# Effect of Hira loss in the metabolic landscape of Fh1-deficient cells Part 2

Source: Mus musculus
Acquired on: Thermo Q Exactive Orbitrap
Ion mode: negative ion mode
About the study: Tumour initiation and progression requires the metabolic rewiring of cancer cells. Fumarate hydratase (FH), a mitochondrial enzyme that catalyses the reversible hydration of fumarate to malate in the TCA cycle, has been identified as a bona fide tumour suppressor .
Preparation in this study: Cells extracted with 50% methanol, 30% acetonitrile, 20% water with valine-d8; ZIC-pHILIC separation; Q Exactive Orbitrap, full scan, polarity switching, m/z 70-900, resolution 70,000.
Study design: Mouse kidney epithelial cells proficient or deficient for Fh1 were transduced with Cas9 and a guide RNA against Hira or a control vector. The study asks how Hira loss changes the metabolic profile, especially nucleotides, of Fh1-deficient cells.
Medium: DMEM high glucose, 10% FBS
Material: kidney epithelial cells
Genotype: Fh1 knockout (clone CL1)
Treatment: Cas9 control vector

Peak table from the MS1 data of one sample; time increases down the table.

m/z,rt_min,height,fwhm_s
818.557,2.55,4.3e5,18
386.183,2.55,3.3e5,10
790.526,2.55,2.0e5,19
219.164,2.55,1.1e5,9
238.109,2.57,6.5e5,23
115.040,2.57,5.6e5,19
117.019,2.57,5.6e5,161
500.279,2.57,4.8e5,6
475.256,2.57,4.1e5,5
135.971,2.57,3.8e5,9
381.204,2.57,3.6e5,23
792.541,2.57,3.5e5,24
582.342,2.57,3.2e5,8
478.294,2.57,2.8e5,6
480.310,2.57,2.2e5,6
524.279,2.57,2.0e5,9
105.936,2.57,2.0e5,9
116.929,2.57,1.9e5,38
116.935,2.57,1.6e5,6
763.562,2.57,1.4e5,11
321.107,2.57,1.4e5,4
269.103,2.57,1.2e5,14
194.119,2.57,1.2e5,8
466.331,2.57,1.2e5,8
137.024,2.57,1.1e5,15
462.300,2.57,1.1e5,8
330.172,2.57,9.4e4,24
154.087,2.59,8.2e5,10
556.327,2.59,5.9e5,8
438.300,2.59,5.7e5,5
436.284,2.59,5.4e5,8
621.306,2.59,4.6e5,5
464.315,2.59,3.4e5,5
227.093,2.59,3.4e5,6
619.289,2.59,3.3e5,5
152.072,2.59,2.6e5,9
252.135,2.59,1.9e5,8
448.213,2.59,1.8e5,5
450.263,2.59,1.7e5,4
498.263,2.59,1.6e5,6
452.279,2.59,1.3e5,5
225.077,2.59,1.1e5,10
238.122,2.59,1.1e5,8
107.934,2.59,1.0e5,10
342.135,2.59,1.0e5,19
180.034,2.59,9.6e4,13
555.314,2.59,9.0e4,5
564.138,2.61,1.2e6,5
171.066,2.61,1.1e6,5
162.903,2.61,1.0e6,5
597.305,2.61,9.5e5,5
164.900,2.61,7.5e5,5
110.025,2.61,6.4e5,5
397.199,2.61,3.6e5,6
131.071,2.61,3.6e5,5
571.290,2.61,3.5e5,5
260.129,2.61,3.1e5,13
223.109,2.61,2.7e5,5
165.056,2.61,2.5e5,5
265.148,2.61,2.5e5,14
199.098,2.61,2.3e5,8
522.284,2.61,2.1e5,5
293.151,2.61,2.1e5,6
93.019,2.61,2.0e5,131
159.066,2.61,1.9e5,80
328.155,2.61,1.1e5,19
524.299,2.61,1.0e5,6
254.104,2.61,9.2e4,22
205.051,2.61,9.0e4,6
79.956,2.61,8.2e4,9
217.119,2.63,8.7e5,9
117.056,2.63,8.0e5,5
98.025,2.63,7.7e5,21
157.051,2.63,7.2e5,5
152.986,2.63,6.6e5,4
226.109,2.63,6.5e5,5
153.072,2.63,6.2e5,5
174.023,2.63,5.3e5,4
177.023,2.63,5.2e5,5
147.066,2.63,4.8e5,4
114.020,2.63,4.6e5,6
378.242,2.63,4.6e5,5
202.051,2.63,4.5e5,5
143.035,2.63,4.0e5,5
252.088,2.63,3.8e5,4
145.051,2.63,3.5e5,5
256.237,2.63,3.3e5,39
448.365,2.63,3.1e5,4
142.051,2.63,3.1e5,5
173.046,2.63,2.9e5,8
170.083,2.63,2.8e5,5
99.009,2.63,2.5e5,5
125.036,2.63,2.3e5,6
281.059,2.63,2.2e5,5
224.093,2.63,2.2e5,5
187.097,2.63,2.2e5,6
96.960,2.63,2.2e5,8
199.062,2.63,2.1e5,5
123.902,2.63,2.1e5,46
141.056,2.63,2.1e5,5
158.082,2.63,1.0e5,10
181.087,2.63,9.5e4,6
126.056,2.63,8.2e4,37
156.067,2.65,3.5e5,11
76.012,2.65,2.4e5,6
185.118,2.65,1.5e5,10
272.125,2.65,1.4e5,4
251.104,2.65,1.3e5,6
159.102,2.65,1.0e5,8
73.030,2.67,9.3e5,9
192.034,2.67,8.0e5,10
258.146,2.67,3.2e5,10
267.124,2.67,1.6e5,4
114.056,2.67,1.3e5,19
154.051,2.67,1.1e5,15
150.056,2.70,1.0e6,5
345.127,2.70,7.6e5,4
406.199,2.70,2.8e5,6
379.155,2.70,2.7e5,6
133.992,2.70,2.3e5,5
138.056,2.70,1.9e5,5
372.126,2.70,1.4e5,8
219.164,2.70,1.1e5,15
190.048,2.70,1.1e5,5
158.046,2.70,1.0e5,10
122.061,2.70,8.6e4,6
185.046,2.70,8.6e4,30
267.091,2.72,1.0e5,6
162.023,2.74,5.2e5,8
201.088,2.74,2.7e5,9
426.287,2.74,9.4e4,13
103.040,2.76,3.1e5,11
219.184,2.76,8.8e4,15
221.093,2.78,1.8e5,13
250.037,2.78,1.6e5,53
85.030,2.80,5.7e5,13
355.098,2.80,1.5e5,14
411.158,2.80,8.7e4,6
272.019,2.80,8.4e4,14
204.067,2.82,4.4e5,9
206.047,2.82,2.9e5,19
255.089,2.84,2.5e5,13
244.130,2.86,1.3e5,15
160.062,2.91,4.4e5,10
186.041,2.91,1.4e5,9
402.194,2.93,3.9e5,14
252.088,2.93,3.5e5,10
236.060,2.93,1.4e5,10
187.061,2.93,1.1e5,56
111.020,2.97,8.8e5,9
85.030,2.97,5.5e5,16
456.236,2.97,4.4e5,17
219.186,2.97,1.1e5,42
429.192,2.99,6.8e5,14
98.025,2.99,6.3e5,8
240.085,2.99,5.9e5,14
146.082,2.99,3.5e5,10
88.040,2.99,3.2e5,18
108.022,2.99,1.2e5,27
640.280,2.99,1.0e5,14
318.029,2.99,1.0e5,13
73.030,3.01,9.3e5,62
148.040,3.01,7.5e5,71
459.197,3.01,5.6e5,10
107.050,3.01,4.2e5,13
262.067,3.01,1.6e5,17
189.034,3.01,1.5e5,15
445.200,3.01,1.5e5,10
670.285,3.01,1.4e5,9
398.146,3.01,1.0e5,8
102.020,3.01,8.2e4,25
277.018,3.03,4.8e5,6
316.080,3.03,1.8e5,13
457.239,3.03,1.3e5,17
254.080,3.03,1.2e5,13
392.069,3.03,9.5e4,19
481.178,3.03,9.2e4,10
322.077,3.03,8.1e4,14
298.030,3.06,3.3e5,17
218.118,3.06,1.2e5,14
303.081,3.06,9.2e4,14
175.061,3.06,8.2e4,15
451.174,3.08,1.5e5,15
218.087,3.08,8.2e4,17
218.070,3.08,8.0e4,6
249.063,3.10,1.3e5,9
130.051,3.12,6.2e5,14
347.146,3.12,4.0e5,15
363.141,3.12,1.1e5,10
369.128,3.12,9.6e4,18
100.004,3.12,9.2e4,87
144.030,3.14,2.4e5,13
110.976,3.14,1.5e5,10
204.088,3.14,1.1e5,13
219.187,3.16,1.1e5,25
98.025,3.18,6.7e5,18
180.042,3.18,1.3e5,10
113.036,3.18,1.0e5,73
196.073,3.22,3.6e5,11
203.104,3.22,3.2e5,15
